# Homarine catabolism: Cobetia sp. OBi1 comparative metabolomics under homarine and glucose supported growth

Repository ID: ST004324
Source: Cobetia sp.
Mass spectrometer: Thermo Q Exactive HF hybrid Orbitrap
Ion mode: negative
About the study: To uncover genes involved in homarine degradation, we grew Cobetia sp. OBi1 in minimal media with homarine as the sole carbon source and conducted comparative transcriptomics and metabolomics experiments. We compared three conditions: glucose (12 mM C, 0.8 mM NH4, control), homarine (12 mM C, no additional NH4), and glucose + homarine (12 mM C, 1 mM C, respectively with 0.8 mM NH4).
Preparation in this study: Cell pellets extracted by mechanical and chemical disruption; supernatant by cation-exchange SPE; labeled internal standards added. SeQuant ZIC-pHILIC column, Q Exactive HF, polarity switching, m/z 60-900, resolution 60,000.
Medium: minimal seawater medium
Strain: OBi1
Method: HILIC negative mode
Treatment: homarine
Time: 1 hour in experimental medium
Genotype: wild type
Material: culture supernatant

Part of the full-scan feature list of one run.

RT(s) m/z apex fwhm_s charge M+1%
715 200.997 8.7e4 12 - -
715 123.999 5.2e4 9 - -
715 61.001 3.2e5 13 - -
715 412.059 5.7e4 12 - -
715 134.981 5.5e4 17 - -
717 93.017 7.7e4 7 - -
717 184.991 5.2e4 8 - -
718 159.067 2.0e5 28 - -
718 212.133 8.7e4 7 - -
718 128.035 5.6e4 15 - -
718 124.020 5.6e4 27 - -
719 339.201 7.4e4 13 - -
720 195.906 6.5e4 21 - -
720 158.016 6.4e4 9 - -
721 336.328 5.6e4 9 - -
722 102.027 1.4e5 10 - -
722 212.019 9.2e4 12 - -
722 172.007 5.2e4 9 - -
723 192.998 1.1e5 10 - -
723 117.091 6.2e4 10 - -
723 133.013 6.0e4 9 - -
724 120.037 1.5e5 11 - -
724 210.996 9.0e4 5 - -
724 129.055 7.9e4 22 - -
724 129.019 6.3e4 14 - -
725 147.029 2.9e5 16 - -
725 133.040 1.1e5 7 - -
725 149.046 9.8e4 6 - -
725 177.078 9.4e4 11 - -
725 67.029 8.5e4 14 - -
725 72.992 6.9e4 9 - -
726 336.899 1.2e5 67 - -
726 145.014 8.3e4 9 - -
727 61.017 1.8e5 14 - -
728 131.036 2.7e5 23 - -
728 157.051 2.6e5 18 - -
728 118.040 2.4e5 10 - -
728 61.017 1.9e5 8 - -
728 133.051 1.8e5 12 - -
728 146.072 1.1e5 39 - -
